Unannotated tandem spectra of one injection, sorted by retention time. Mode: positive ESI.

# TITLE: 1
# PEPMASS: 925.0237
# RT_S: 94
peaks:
#1 923.0126 (39)
#2 922.0113 (100)
#3 789.9946 (4)
#4 677.9709 (3)
END

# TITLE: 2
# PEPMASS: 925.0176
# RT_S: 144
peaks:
#1 923.0140 (36)
#2 922.0106 (100)
#3 789.9912 (3)
#4 677.9782 (4)
#5 565.9572 (2)
END

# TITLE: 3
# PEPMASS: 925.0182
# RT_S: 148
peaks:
#1 923.0149 (36)
#2 922.0099 (100)
#3 790.9998 (2)
#4 789.9952 (4)
#5 677.9757 (3)
#6 565.9574 (2)
END

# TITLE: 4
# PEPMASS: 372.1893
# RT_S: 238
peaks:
#1 372.1901 (9)
#2 366.1710 (7)
#3 322.0773 (25)
#4 321.0747 (90)
#5 296.0979 (22)
#6 295.0955 (100)
#7 294.0845 (10)
#8 293.0792 (60)
#9 291.1617 (55)
#10 278.0896 (8)
#11 278.0553 (13)
#12 277.0840 (18)
#13 267.1004 (14)
#14 265.0857 (9)
#15 264.0730 (8)
#16 263.0694 (15)
#17 262.1408 (7)
#18 253.0840 (7)
#19 235.0733 (14)
#20 226.1002 (8)
#21 213.1095 (6)
#22 207.0783 (10)
#23 176.1079 (7)
#24 157.1084 (54)
#25 131.1283 (34)
#26 114.1017 (18)
#27 109.0307 (6)
#28 98.0604 (15)
END

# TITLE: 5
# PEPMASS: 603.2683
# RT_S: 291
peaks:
#1 434.1708 (3)
#2 433.1754 (4)
#3 417.1639 (6)
#4 416.1658 (25)
#5 415.1631 (100)
#6 264.0804 (6)
#7 263.0799 (40)
#8 247.0730 (5)
#9 246.0707 (7)
#10 245.0685 (56)
#11 228.0623 (7)
#12 227.0581 (41)
#13 209.0451 (3)
END

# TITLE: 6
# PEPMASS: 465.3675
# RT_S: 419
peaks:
#1 465.3669 (100)
#2 463.3554 (10)
#3 448.3620 (5)
#4 447.3568 (15)
END

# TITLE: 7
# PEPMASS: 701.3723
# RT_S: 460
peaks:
#1 701.3726 (100)
#2 539.3179 (14)
END

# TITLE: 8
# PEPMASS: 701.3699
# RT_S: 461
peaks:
#1 701.3702 (100)
#2 540.3152 (9)
#3 539.3158 (13)
#4 278.1444 (5)
END

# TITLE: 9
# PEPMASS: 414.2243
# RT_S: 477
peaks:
#1 414.2236 (100)
#2 330.1297 (6)
#3 273.1105 (5)
#4 182.1158 (12)
END

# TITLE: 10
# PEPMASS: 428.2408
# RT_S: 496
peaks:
#1 428.2403 (100)
#2 344.1467 (5)
#3 273.1087 (5)
#4 196.1301 (14)
#5 171.0044 (3)
END

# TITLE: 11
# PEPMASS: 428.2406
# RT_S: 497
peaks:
#1 428.2398 (100)
#2 344.1430 (5)
#3 273.1075 (12)
#4 196.1290 (18)
END

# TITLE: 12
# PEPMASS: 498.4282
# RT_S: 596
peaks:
#1 498.4293 (100)
#2 441.1718 (5)
#3 222.1463 (14)
#4 210.1492 (6)
#5 164.1419 (6)
END

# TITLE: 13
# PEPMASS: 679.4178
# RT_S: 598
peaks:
#1 679.4171 (100)
#2 677.3998 (12)
#3 399.2710 (3)
#4 325.2097 (21)
END

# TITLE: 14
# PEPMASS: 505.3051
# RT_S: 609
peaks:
#1 505.3053 (43)
#2 421.2103 (4)
#3 273.1979 (7)
#4 257.1899 (3)
#5 256.1875 (23)
#6 255.1848 (100)
#7 185.1060 (4)
#8 171.0913 (7)
#9 159.0909 (4)
#10 158.0831 (5)
#11 150.0257 (7)
#12 149.0234 (87)
#13 137.0601 (3)
#14 121.0333 (3)
END

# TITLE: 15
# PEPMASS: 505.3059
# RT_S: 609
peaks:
#1 505.3044 (32)
#2 421.2092 (2)
#3 274.1992 (2)
#4 273.1945 (7)
#5 257.1894 (3)
#6 256.1874 (21)
#7 255.1851 (100)
#8 214.1568 (3)
#9 199.1184 (2)
#10 186.1104 (2)
#11 185.1079 (4)
#12 172.0955 (2)
#13 171.0905 (8)
#14 167.0333 (2)
#15 159.0919 (4)
#16 158.0848 (6)
#17 150.0264 (8)
#18 149.0229 (77)
#19 121.0292 (2)
END

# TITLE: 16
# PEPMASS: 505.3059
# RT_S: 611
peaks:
#1 505.3037 (28)
#2 274.1988 (6)
#3 273.1960 (10)
#4 256.1878 (23)
#5 255.1836 (90)
#6 171.0913 (18)
#7 159.0926 (8)
#8 158.0864 (5)
#9 150.0277 (11)
#10 149.0229 (100)
#11 137.0593 (5)
END

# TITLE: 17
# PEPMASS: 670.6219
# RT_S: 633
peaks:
#1 670.6229 (100)
#2 668.5285 (6)
#3 334.3143 (6)
#4 321.2960 (19)
#5 320.2937 (46)
END

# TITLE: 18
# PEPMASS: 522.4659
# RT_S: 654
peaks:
#1 522.4653 (100)
#2 520.4729 (5)
#3 506.4618 (15)
#4 505.4590 (35)
#5 504.4556 (80)
END

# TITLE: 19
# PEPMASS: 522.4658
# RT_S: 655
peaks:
#1 522.4659 (98)
#2 506.4639 (9)
#3 505.4592 (40)
#4 504.4564 (100)
#5 149.0249 (4)
END

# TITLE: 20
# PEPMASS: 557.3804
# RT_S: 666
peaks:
#1 557.3798 (100)
#2 555.3635 (9)
#3 473.2873 (3)
#4 273.1066 (2)
#5 149.0225 (10)
END

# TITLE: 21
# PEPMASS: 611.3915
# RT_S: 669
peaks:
#1 611.3915 (100)
#2 609.4088 (4)
#3 335.2201 (24)
#4 333.2059 (7)
#5 331.1875 (4)
#6 329.2410 (6)
#7 317.2057 (9)
#8 197.1138 (5)
END

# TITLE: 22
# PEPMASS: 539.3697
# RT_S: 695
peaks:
#1 539.3668 (100)
#2 273.1081 (7)
END

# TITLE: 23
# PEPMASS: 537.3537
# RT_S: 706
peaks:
#1 537.3546 (100)
#2 282.2782 (6)
#3 273.1048 (4)
#4 149.0247 (4)
END

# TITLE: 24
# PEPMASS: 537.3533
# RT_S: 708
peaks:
#1 537.3528 (100)
#2 453.2588 (5)
#3 283.2836 (4)
#4 282.2783 (9)
END

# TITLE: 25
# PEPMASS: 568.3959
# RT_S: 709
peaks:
#1 568.3955 (100)
#2 552.4422 (4)
#3 196.1306 (10)
#4 176.1436 (4)
#5 149.0220 (3)
END

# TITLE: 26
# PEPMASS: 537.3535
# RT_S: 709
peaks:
#1 537.3528 (100)
#2 283.2854 (7)
#3 282.2778 (9)
#4 149.0219 (5)
END

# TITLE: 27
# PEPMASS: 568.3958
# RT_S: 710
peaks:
#1 568.3961 (100)
#2 552.4370 (9)
#3 344.1445 (6)
#4 196.1305 (5)
#5 149.0225 (8)
END

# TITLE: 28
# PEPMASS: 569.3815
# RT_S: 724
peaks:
#1 569.3805 (100)
#2 345.1305 (3)
#3 264.2661 (3)
#4 197.1149 (3)
END

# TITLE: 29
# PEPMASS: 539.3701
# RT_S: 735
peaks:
#1 539.3695 (100)
#2 456.2812 (1)
#3 455.2748 (2)
#4 307.2585 (2)
#5 273.1087 (3)
END

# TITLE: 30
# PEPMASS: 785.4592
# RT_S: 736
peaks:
#1 785.4580 (100)
#2 535.3387 (5)
END

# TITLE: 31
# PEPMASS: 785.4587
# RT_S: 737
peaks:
#1 785.4578 (100)
#2 702.3672 (4)
#3 553.3408 (3)
#4 535.3422 (8)
END

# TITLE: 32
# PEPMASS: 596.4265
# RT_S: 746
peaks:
#1 596.4278 (100)
#2 441.2979 (4)
#3 317.2110 (5)
#4 196.1304 (11)
END

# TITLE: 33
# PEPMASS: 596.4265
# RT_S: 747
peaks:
#1 596.4279 (100)
#2 344.1453 (4)
#3 196.1298 (9)
END

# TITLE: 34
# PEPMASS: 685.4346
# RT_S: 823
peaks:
#1 685.4353 (100)
END

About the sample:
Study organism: Homo sapiens
Mass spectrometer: maXis
Preparation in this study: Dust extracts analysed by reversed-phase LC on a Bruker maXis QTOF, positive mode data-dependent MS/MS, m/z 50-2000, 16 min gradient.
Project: Mattress Dust
Repository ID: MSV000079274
